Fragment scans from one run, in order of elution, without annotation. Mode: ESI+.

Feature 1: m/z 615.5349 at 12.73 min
mz: [134.1035,167.1266,177.0301,191.1426,201.0052,220.1626,308.3072,314.2731,328.3251,352.2629,413.3475,429.3835,473.3957,571.5171,581.5215,594.5854,600.4718,612.4971,612.5740,613.5167,613.5994,615.5323]
intensity: [3.1,2.5,2.6,3.5,2.7,2.6,3.3,2.8,3.2,4.7,3.6,4.8,3.8,4.3,2.9,3.7,11.0,9.9,2.9,51.0,3.8,100.0]

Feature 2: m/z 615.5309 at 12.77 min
mz: [81.0709,205.1395,223.1198,231.2069,235.2085,264.2698,308.1545,320.9920,334.2409,473.3859,474.3045,491.9726,521.5120,561.3453,571.4623,595.5772,612.5075,612.5869,613.4431,613.5178,613.6050,615.5294]
intensity: [4.0,3.3,3.5,3.6,4.6,4.5,4.9,3.1,6.1,4.9,3.3,3.2,3.6,3.6,3.2,3.0,6.5,6.8,5.9,47.0,6.0,100.0]

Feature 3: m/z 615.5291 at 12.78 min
mz: [81.0719,82.0778,105.0569,133.0876,171.1173,179.1762,264.2758,327.2867,473.3555,473.3999,567.4764,572.5160,573.3524,573.5258,594.5763,595.5834,600.4717,612.5250,612.5772,613.5178,613.5943,615.5338]
intensity: [3.1,3.5,3.8,4.7,3.2,3.1,5.3,3.2,4.2,6.6,4.1,4.5,3.1,3.1,5.8,3.1,4.7,4.2,7.2,29.6,3.8,100.0]

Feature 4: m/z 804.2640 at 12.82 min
mz: [86.0972,108.0847,125.0002,146.9809,151.1448,164.0096,173.1162,184.0734,185.0784,206.1442,265.2527,362.2822,621.4780,625.5273,745.2459,747.4984,749.5043,800.6131,800.6644,801.5569,802.5665,804.2555]
intensity: [7.8,3.0,3.8,4.4,2.9,4.4,3.1,100.0,4.0,3.3,3.5,3.3,3.0,3.0,3.5,6.3,5.2,8.0,4.2,3.7,7.6,5.5]

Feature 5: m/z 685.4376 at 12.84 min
mz: [90.9757,157.1213,231.1388,262.7107,573.5221,575.4987,576.6617,609.4052,615.5073,616.4948,619.5602,647.4337,665.4596,665.6489,681.5491,681.6187,682.4199,682.5468,683.3677,683.5539,683.6441,685.4351]
intensity: [3.6,2.5,2.8,3.5,3.8,2.7,2.6,3.0,17.0,5.8,4.1,2.6,6.0,3.0,8.3,2.7,5.0,29.2,2.7,26.2,5.3,100.0]

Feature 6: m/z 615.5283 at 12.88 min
mz: [85.1053,203.9951,247.2490,300.2814,318.3006,328.3168,335.2497,353.2571,403.3513,416.3379,473.3933,549.5246,557.5118,567.4735,573.5347,594.5702,595.5975,602.5536,612.5921,613.5099,613.5950,615.5285]
intensity: [4.0,4.0,5.6,4.5,5.2,4.0,4.6,4.8,4.1,4.4,10.7,5.3,4.0,9.0,4.2,11.7,6.9,4.2,10.3,19.8,18.4,100.0]

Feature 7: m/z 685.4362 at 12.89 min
mz: [92.9918,207.1456,273.1835,276.2303,285.0553,303.2353,384.1658,407.2607,407.2891,495.2845,496.2728,579.2060,615.4939,616.5126,656.4794,665.4827,681.5405,682.5384,683.3560,683.4128,683.5555,685.4327]
intensity: [1.6,2.8,1.7,2.1,1.7,1.6,1.6,2.2,2.0,1.9,4.2,1.8,9.8,3.3,1.9,2.9,4.0,9.8,2.4,1.8,15.1,100.0]

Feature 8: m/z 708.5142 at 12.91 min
mz: [184.0733,215.1515,364.1847,383.1419,439.2060,495.2639,496.2718,551.3319,552.3281,607.3914,608.3898,609.4015,641.5042,663.4557,664.4550,665.4603,705.5142,705.5585,706.1471,706.4786,706.8239,708.5076]
intensity: [33.1,19.2,15.5,15.1,43.8,100.0,36.6,49.4,18.6,85.1,25.8,12.0,14.3,70.7,38.8,16.7,13.0,19.8,41.1,22.7,32.2,65.5]

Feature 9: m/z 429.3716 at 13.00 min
mz: [86.0993,130.9975,145.0527,151.1512,163.1024,165.0641,165.0889,175.1137,177.0961,205.1231,219.1327,225.0340,237.1162,247.0560,247.1478,257.2154,369.2925,383.2717,407.2656,412.3146,427.2969,429.3776]
intensity: [8.1,6.2,6.0,9.9,9.1,7.3,32.8,10.2,14.1,7.3,6.2,6.5,6.2,8.6,7.0,6.2,6.8,6.2,7.3,6.2,22.7,100.0]

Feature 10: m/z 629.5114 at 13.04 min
mz: [81.0735,133.0836,137.1357,181.1170,182.0961,283.2687,322.2358,334.2766,347.3087,459.4131,507.8110,527.4666,585.3972,585.4756,586.4953,595.5406,611.4939,612.5024,626.3917,626.4808,627.4973,629.5114]
intensity: [4.0,4.3,5.0,3.5,4.5,3.6,3.6,3.5,4.5,6.1,7.0,3.6,3.6,4.5,4.9,3.9,6.4,7.9,5.9,20.6,100.0,85.5]

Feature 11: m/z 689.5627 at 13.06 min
mz: [109.0971,159.1349,184.0739,217.1944,223.1278,225.2513,339.3002,346.7298,478.3316,489.4440,547.4337,549.5270,615.5333,639.4800,644.5928,659.4401,674.3079,686.4434,686.5398,686.5787,687.5444,689.5652]
intensity: [6.7,4.1,10.5,4.2,9.5,4.3,3.9,4.1,5.7,8.1,4.6,5.0,8.0,4.5,4.3,7.3,3.9,12.7,20.1,8.8,23.1,100.0]

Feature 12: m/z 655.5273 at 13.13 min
mz: [124.0883,134.0905,251.2329,275.1560,296.2632,309.2722,353.2886,369.2535,435.3838,526.4731,527.5104,555.4390,571.5038,589.5208,590.5383,635.5530,635.6870,636.5804,653.4067,653.5112,653.9064,655.5289]
intensity: [2.7,2.8,2.5,2.4,2.5,2.5,3.0,3.0,2.9,2.7,2.7,2.7,3.0,3.5,3.1,3.2,3.0,4.4,5.7,8.4,2.7,100.0]

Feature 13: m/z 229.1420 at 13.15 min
mz: [107.9496,162.1016,189.1041,190.0968,211.1189,229.1401]
intensity: [13.0,7.7,10.5,13.0,7.3,100.0]

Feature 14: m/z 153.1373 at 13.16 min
mz: [126.0623,153.1376]
intensity: [6.5,100.0]

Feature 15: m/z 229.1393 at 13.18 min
mz: [118.9669,145.9564,147.9509,148.0899,163.9649,181.9782,183.9749,186.9829,204.9910,211.1681,229.1404]
intensity: [6.7,13.0,7.0,8.1,5.3,12.0,8.8,6.0,6.3,13.4,100.0]

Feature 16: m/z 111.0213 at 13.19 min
mz: [88.0040,97.0098,99.9978,100.0166]
intensity: [52.4,100.0,39.7,85.8]

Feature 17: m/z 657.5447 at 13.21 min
mz: [653.5110,654.5194,655.3004,655.4268,655.5296,657.5472]
intensity: [2.8,5.8,2.6,1.9,93.4,100.0]

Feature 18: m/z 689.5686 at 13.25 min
mz: [125.0047,148.9974,199.1084,233.1751,315.2767,424.2509,447.3713,464.4381,471.1764,483.2439,578.5914,642.5920,643.5827,648.5609,652.4951,686.4501,686.5370,687.4313,687.5059,687.5618,687.6378,689.5682]
intensity: [3.7,3.2,3.6,3.2,3.8,3.3,3.4,3.6,3.2,3.2,3.7,11.7,5.6,4.2,3.2,9.4,24.0,5.2,11.2,20.7,4.4,100.0]

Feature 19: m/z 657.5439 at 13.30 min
mz: [654.5174,655.5300,657.5430]
intensity: [7.0,100.0,94.1]

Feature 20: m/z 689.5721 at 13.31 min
mz: [157.0995,167.1443,184.0683,203.1793,221.1678,290.7899,299.2590,314.1999,442.4337,473.4005,578.6158,579.5759,592.8784,605.9852,619.5031,678.7680,685.5307,685.5756,686.5504,687.4096,687.5623,689.5710]
intensity: [3.4,3.3,2.7,2.9,2.7,3.4,2.8,3.1,3.1,4.0,3.0,3.5,3.0,2.9,4.1,2.8,6.6,8.1,16.7,3.3,14.1,100.0]

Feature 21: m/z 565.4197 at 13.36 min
mz: [117.0904,144.8621,149.1307,173.0959,243.2213,258.1580,259.1659,281.2925,282.2767,310.3083,329.2622,330.2496,335.1884,391.3911,405.3758,529.4871,548.5683,562.3203,562.3926,563.3409,563.3964,565.4230]
intensity: [5.3,3.8,4.2,14.3,4.6,15.7,3.8,5.1,8.9,8.9,3.9,17.4,4.5,5.2,9.7,4.1,3.8,4.1,6.3,4.9,10.3,100.0]

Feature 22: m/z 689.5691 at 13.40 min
mz: [305.2181,318.8958,340.2941,403.3000,417.9429,489.4275,494.4625,496.8354,556.3369,578.6077,624.5939,636.3538,642.6034,647.4819,675.2670,685.5225,686.4955,686.5711,687.0042,687.4458,687.5460,689.5688]
intensity: [4.5,7.5,6.3,3.8,3.8,4.5,4.2,5.0,5.6,5.7,5.0,4.9,6.7,3.9,5.4,4.9,7.5,20.1,4.6,5.9,28.8,100.0]

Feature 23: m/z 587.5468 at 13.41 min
mz: [161.1358,188.1540,215.1782,227.1784,278.9244,291.2518,300.3073,309.1660,407.7503,439.2942,496.3417,497.3937,555.4966,573.5293,584.3657,584.4934,584.5552,585.3063,585.4153,585.4692,585.6158,587.5516]
intensity: [1.5,1.2,2.0,1.1,1.4,1.6,1.5,1.3,1.2,1.3,1.2,1.1,1.2,3.3,1.5,2.1,3.2,1.5,2.1,3.3,1.2,100.0]

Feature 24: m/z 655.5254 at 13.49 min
mz: [121.1047,133.0991,200.1478,212.0722,275.1664,283.2602,324.2966,326.2700,346.2408,419.3862,447.4039,488.4352,571.5227,574.5353,612.3521,619.5237,619.5583,640.7372,652.5120,653.4354,653.5156,655.5273]
intensity: [4.2,3.3,3.7,2.7,3.2,3.4,3.6,3.5,2.7,2.9,2.7,2.5,3.9,3.3,3.2,2.8,3.4,3.0,4.8,5.0,47.8,100.0]

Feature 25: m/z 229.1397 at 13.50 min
mz: [119.9765,146.9512,148.0896,163.9320,163.9647,173.0780,181.9752,188.9651,202.0861,229.1402]
intensity: [25.4,9.2,10.0,7.3,18.5,7.7,11.9,11.9,7.7,100.0]

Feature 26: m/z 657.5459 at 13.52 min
mz: [99.0783,125.1051,147.0585,174.0775,252.8971,263.1402,308.2630,347.2588,375.3173,396.2375,573.5331,609.4727,619.5368,619.5952,620.5793,627.6852,638.0656,653.5081,654.5142,655.4208,655.5295,657.5425]
intensity: [3.0,3.8,2.6,4.7,2.8,3.9,4.4,3.9,2.8,3.1,7.8,2.7,3.4,2.7,3.5,3.6,3.3,2.9,14.4,2.7,63.5,100.0]

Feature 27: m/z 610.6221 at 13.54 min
mz: [157.1030,175.1479,230.1511,277.2566,281.2902,282.2804,283.2791,299.3047,300.3109,309.3281,310.3056,311.3145,327.3334,416.7260,565.5636,566.5693,567.5672,573.5139,607.4821,608.4672,608.4934,609.0620]
intensity: [5.5,6.0,5.8,5.5,10.6,75.1,14.1,10.3,6.7,17.5,53.2,7.7,20.2,6.2,100.0,29.5,11.8,13.5,15.3,12.7,12.3,8.1]

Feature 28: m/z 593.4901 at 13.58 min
mz: [79.0669,81.0773,134.1010,142.9350,159.1201,283.1083,310.3129,311.3133,375.3365,380.2138,499.4590,511.2762,527.4705,573.5189,574.5250,576.5388,590.5156,590.5536,591.4025,591.4513,591.5228,593.4909]
intensity: [7.4,4.1,3.9,5.4,5.7,4.1,16.2,10.6,3.9,4.1,4.1,5.4,5.8,11.9,5.1,5.4,4.2,9.0,5.9,5.2,3.9,100.0]

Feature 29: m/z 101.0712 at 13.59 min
mz: [101.0710]
intensity: [100.0]

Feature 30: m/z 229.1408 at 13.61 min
mz: [118.9672,146.9534,148.0925,151.0073,154.0519,163.9654,171.9939,181.9863,186.9710,204.9874,213.1081,229.1399]
intensity: [5.2,4.8,7.6,4.1,2.8,5.6,4.8,7.8,8.2,9.5,4.1,100.0]

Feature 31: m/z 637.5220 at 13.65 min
mz: [175.1300,187.0717,227.1962,229.1895,273.1770,310.3103,330.2516,331.2579,335.3663,439.2531,459.4016,471.3956,517.3823,542.5479,575.5366,593.5897,617.5037,634.4149,634.4948,635.5015,635.6478,637.5148]
intensity: [3.5,4.1,4.3,3.4,10.9,12.7,50.9,17.8,3.4,3.5,3.8,3.6,4.3,4.1,5.8,4.5,3.8,6.6,4.5,26.3,3.9,100.0]

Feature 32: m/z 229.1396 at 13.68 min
mz: [90.9740,118.9659,119.9720,142.9932,163.9630,175.9763,181.9717,186.9828,189.1470,190.1022,191.0862,229.1388]
intensity: [8.8,2.9,13.8,7.4,11.7,4.8,4.8,5.8,10.1,6.9,4.5,100.0]

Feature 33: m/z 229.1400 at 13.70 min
mz: [98.0618,181.9733,189.1118,229.1404]
intensity: [16.2,8.1,8.1,100.0]

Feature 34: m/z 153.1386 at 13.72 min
mz: [136.0877,153.1389]
intensity: [4.6,100.0]

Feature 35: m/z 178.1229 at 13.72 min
mz: [111.0912,119.0506,120.0521,178.1240]
intensity: [3.5,5.9,5.9,100.0]

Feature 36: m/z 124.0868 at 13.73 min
mz: [106.8837,124.0866]
intensity: [2.1,100.0]

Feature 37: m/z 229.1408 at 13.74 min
mz: [130.0895,134.9651,142.9926,144.9867,145.9570,150.0602,161.0167,162.1022,181.9816,189.1091,190.0467,193.1606,229.1408]
intensity: [8.7,7.8,8.4,5.5,6.8,8.4,8.1,5.5,6.8,5.2,7.1,8.1,100.0]

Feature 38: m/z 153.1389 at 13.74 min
mz: [136.0941,153.1384]
intensity: [11.9,100.0]

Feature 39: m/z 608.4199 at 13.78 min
mz: [101.0707,137.1291,201.0045,257.9607,268.8129,282.2811,298.2804,299.3046,409.3227,440.3353,592.5544,594.5683,594.5991,605.3300,605.4311,605.5194,605.9248,606.2136,606.3691,606.4247,606.4709,608.4208]
intensity: [3.5,3.4,5.2,3.9,5.1,9.8,5.2,12.0,3.9,6.6,3.5,8.3,4.7,5.1,11.0,3.9,5.2,4.7,4.0,8.1,3.7,100.0]

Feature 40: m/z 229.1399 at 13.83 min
mz: [116.9691,142.9851,150.0936,163.9592,170.0726,181.9743,186.9828,187.9846,188.0938,189.1058,189.2055,198.1017,201.0905,229.1392]
intensity: [6.6,8.5,9.5,9.8,9.2,8.2,6.2,8.5,6.2,7.2,6.2,5.9,9.2,100.0]

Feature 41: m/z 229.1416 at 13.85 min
mz: [98.1007,116.9519,118.9620,119.9775,129.9676,145.9549,146.9584,163.9677,186.9745,211.1231,229.1399]
intensity: [9.7,4.8,4.1,21.2,6.7,13.0,9.3,9.7,5.2,11.2,100.0]

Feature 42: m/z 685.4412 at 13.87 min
mz: [173.1210,181.9792,247.1676,265.2794,275.2383,282.2787,302.3010,371.2427,375.2855,440.2046,441.1877,447.3771,468.2305,496.2703,500.4774,545.4232,560.4877,677.5171,682.5750,683.3997,683.5637,685.4379]
intensity: [3.8,1.8,2.0,2.4,2.1,4.0,1.9,1.8,1.8,4.0,2.1,2.7,2.1,2.7,2.9,2.0,1.8,3.0,2.3,2.1,24.2,100.0]

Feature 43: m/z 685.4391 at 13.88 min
mz: [80.9469,265.2599,282.2750,313.2644,328.3329,333.8407,509.3615,512.6712,553.3345,629.5201,646.6105,647.4659,664.6442,666.6342,681.8314,682.4959,682.5602,682.6387,683.4968,683.5591,683.6447,685.4379]
intensity: [1.0,1.9,2.3,1.6,1.4,1.3,1.5,1.2,1.8,1.1,1.1,1.1,1.2,1.1,1.0,1.2,2.8,2.9,2.7,15.1,1.4,100.0]

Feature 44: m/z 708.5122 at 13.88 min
mz: [327.0685,328.0811,383.1398,384.1467,439.2033,440.2064,441.2221,495.2648,496.2661,497.2739,551.2701,551.3290,552.3347,607.3964,608.3956,637.5156,639.5203,663.4530,664.4575,689.7072,705.4717,708.5140]
intensity: [11.2,6.5,41.9,7.8,72.0,10.0,4.8,65.7,22.8,5.0,6.3,50.8,20.6,58.8,14.6,10.2,4.8,74.4,46.0,4.9,7.2,100.0]

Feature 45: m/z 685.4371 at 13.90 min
mz: [174.9959,217.1529,300.2840,307.6747,308.0988,335.0255,383.1325,520.8383,543.5672,620.4446,664.6213,665.4608,666.6260,673.4088,681.5199,681.8140,682.5198,682.6246,683.5039,683.5577,683.6411,685.4360]
intensity: [0.8,0.6,0.6,0.6,0.6,0.8,0.7,0.6,0.6,0.9,0.7,1.2,1.0,0.7,0.9,0.7,0.9,1.2,0.8,5.2,1.7,100.0]

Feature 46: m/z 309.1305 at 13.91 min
mz: [81.0698,87.0435,95.0848,109.1000,123.1121,140.9596,163.1479,189.0080,195.1157,196.1888,233.2164,237.1154,243.2069,262.2225,307.1620,307.2615,309.1325]
intensity: [9.9,11.0,9.9,9.2,9.9,9.9,7.1,6.4,6.7,7.8,12.4,6.4,9.2,6.0,7.8,23.4,100.0]

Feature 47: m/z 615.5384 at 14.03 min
mz: [109.1030,147.1156,151.8110,159.1130,179.0712,196.1336,215.2104,223.1922,273.2245,321.2818,369.3089,417.3718,443.3307,505.4306,521.7521,526.4648,569.4905,570.4887,571.5137,612.5008,613.5355,615.5325]
intensity: [6.7,6.3,8.4,8.1,6.3,6.7,6.5,6.5,7.2,14.1,7.7,7.7,7.4,12.3,7.2,7.7,13.2,8.8,7.0,22.5,9.1,100.0]

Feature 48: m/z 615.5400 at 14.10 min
mz: [97.1067,101.0722,121.1018,146.9779,173.1275,213.1645,260.1453,271.2528,273.2103,321.2361,345.2788,349.3073,393.3203,431.3934,446.3974,523.4641,523.7178,569.4934,597.2501,612.5274,613.5113,615.5322]
intensity: [10.4,9.0,16.4,11.9,10.4,11.2,10.1,10.4,12.7,12.7,17.9,11.2,10.8,10.4,10.4,14.6,9.3,26.5,9.0,14.6,45.5,100.0]

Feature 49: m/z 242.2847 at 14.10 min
mz: [80.9556,133.9757,151.9865,198.2424,200.1012,242.2857]
intensity: [15.5,7.5,9.3,4.9,11.5,100.0]

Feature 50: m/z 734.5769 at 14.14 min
mz: [99.0798,101.0969,117.0934,184.0733,185.0800,286.8589,325.2267,342.2213,383.2571,409.2608,438.2910,467.3104,495.3210,496.3412,525.8583,526.3600,554.3768,555.3734,563.3986,612.4280,719.5015,734.5787]
intensity: [6.8,4.9,7.6,100.0,5.9,6.5,6.8,5.9,4.6,8.2,10.1,5.3,5.6,10.4,6.2,6.3,5.5,5.2,4.9,7.5,6.2,30.7]

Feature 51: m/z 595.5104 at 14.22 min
mz: [148.0033,164.9167,206.1358,236.2388,250.1944,252.2688,254.2704,264.2730,266.2778,282.2725,283.2858,293.3071,312.3214,389.7207,576.5743,577.5825,579.5170,581.7059,592.4877,592.5552,593.4481,595.5083]
intensity: [5.1,5.1,7.5,5.3,5.3,5.3,6.2,38.4,6.0,15.1,5.1,5.1,7.5,6.0,10.7,10.9,7.5,5.3,6.0,8.1,9.0,100.0]

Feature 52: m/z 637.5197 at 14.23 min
mz: [83.0891,153.0167,187.0904,201.1536,227.0978,266.2928,308.2861,330.2575,331.2197,331.2639,364.2481,499.4815,519.4902,519.6822,572.5053,608.8038,622.2613,634.4868,635.4261,635.4969,635.7228,637.5203]
intensity: [1.0,0.8,1.1,0.9,0.9,1.2,1.3,5.6,1.0,1.8,1.4,1.0,1.2,2.0,1.1,1.0,1.4,5.7,6.5,5.8,1.1,100.0]

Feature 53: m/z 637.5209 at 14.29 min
mz: [87.0448,97.1035,101.0672,193.0796,233.1408,295.2715,310.2804,311.3144,330.2503,358.2061,390.2532,481.1849,569.4867,571.5049,618.5653,633.9888,634.4902,634.5519,635.4033,635.4590,635.5026,637.5167]
intensity: [1.9,2.3,1.5,1.6,1.8,1.8,1.4,1.8,9.5,1.4,1.6,1.9,1.5,1.8,1.8,2.1,6.9,1.6,2.2,5.9,4.5,100.0]

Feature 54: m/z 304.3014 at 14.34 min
mz: [136.0160,137.0968,212.2383,257.2218,302.2736,302.3183,304.3024]
intensity: [12.3,7.5,8.3,13.8,11.5,13.0,100.0]

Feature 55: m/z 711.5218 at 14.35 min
mz: [90.0560,90.9788,203.1245,224.0921,265.2573,367.2321,466.4443,495.2681,584.1235,591.5062,607.3901,625.8592,643.3893,643.5298,644.5375,645.5369,663.4622,708.4942,708.5883,709.3425,709.4999,709.5488]
intensity: [5.6,4.8,4.8,6.2,6.0,5.4,4.6,10.6,4.8,6.2,9.7,5.0,5.0,100.0,58.2,8.9,6.8,5.0,5.0,11.0,7.2,11.2]

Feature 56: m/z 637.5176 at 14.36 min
mz: [119.0881,149.1360,161.1373,195.1005,206.1418,221.1841,267.1429,330.2574,332.2695,367.2003,564.7914,571.5128,604.5282,618.5724,631.0814,634.4505,634.4884,635.2697,635.4298,635.5019,635.6771,637.5204]
intensity: [1.9,1.9,1.7,1.5,1.8,1.9,2.8,10.2,1.8,2.9,2.7,1.8,3.0,3.4,1.6,3.9,7.8,2.3,4.0,6.5,2.9,100.0]

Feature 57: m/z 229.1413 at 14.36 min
mz: [119.9740,129.9720,149.0663,163.9609,186.0994,186.9800,195.8811,198.1273,206.9904,211.1255,229.1395]
intensity: [9.2,5.9,16.3,12.1,8.8,25.5,5.4,7.9,7.9,7.9,100.0]

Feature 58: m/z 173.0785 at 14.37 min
mz: [154.1593,173.0806]
intensity: [11.6,100.0]

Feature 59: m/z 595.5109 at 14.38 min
mz: [85.1036,165.0965,177.1158,189.1647,247.1996,255.2354,311.2939,339.2882,385.3833,392.3035,407.6893,417.4059,578.5632,592.2864,592.4979,593.3970,595.5100]
intensity: [6.2,3.5,4.6,5.1,3.4,3.0,3.7,3.4,3.4,3.7,2.3,3.4,10.1,6.4,3.0,4.6,100.0]

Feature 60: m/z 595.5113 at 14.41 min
mz: [109.1033,180.9820,195.8042,201.1359,207.0166,243.0661,310.3061,334.2442,379.8125,529.4280,532.9706,555.7133,557.4077,575.5551,592.5865,593.3413,593.4836,593.5298,595.5054]
intensity: [6.2,5.1,6.8,6.4,3.7,5.1,4.3,4.3,6.4,3.3,4.7,3.5,3.7,2.7,2.5,6.6,7.4,5.3,100.0]

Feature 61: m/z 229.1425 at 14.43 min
mz: [119.9674,129.9760,142.9821,149.0721,163.9634,185.1025,186.9789,202.9057,229.1448]
intensity: [11.3,19.0,15.8,10.4,10.9,9.5,30.3,12.2,100.0]

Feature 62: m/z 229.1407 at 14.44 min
mz: [128.9574,141.9810,145.9554,157.1516,163.9639,184.8926,186.9772,190.0908,229.1406]
intensity: [5.8,6.6,5.5,10.9,6.6,12.0,9.9,12.4,100.0]

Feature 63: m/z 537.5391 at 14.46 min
mz: [123.0401,169.0553,176.1154,199.0994,256.2630,281.2969,281.8135,282.2785,283.2827,299.3043,299.3419,310.3004,355.0639,534.4360,535.2864,537.5392]
intensity: [4.4,2.4,2.8,3.5,2.3,19.6,2.4,100.0,14.3,6.3,4.1,3.1,2.7,2.0,2.3,66.1]

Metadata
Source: Mus musculus
Acquired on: maXis
Preparation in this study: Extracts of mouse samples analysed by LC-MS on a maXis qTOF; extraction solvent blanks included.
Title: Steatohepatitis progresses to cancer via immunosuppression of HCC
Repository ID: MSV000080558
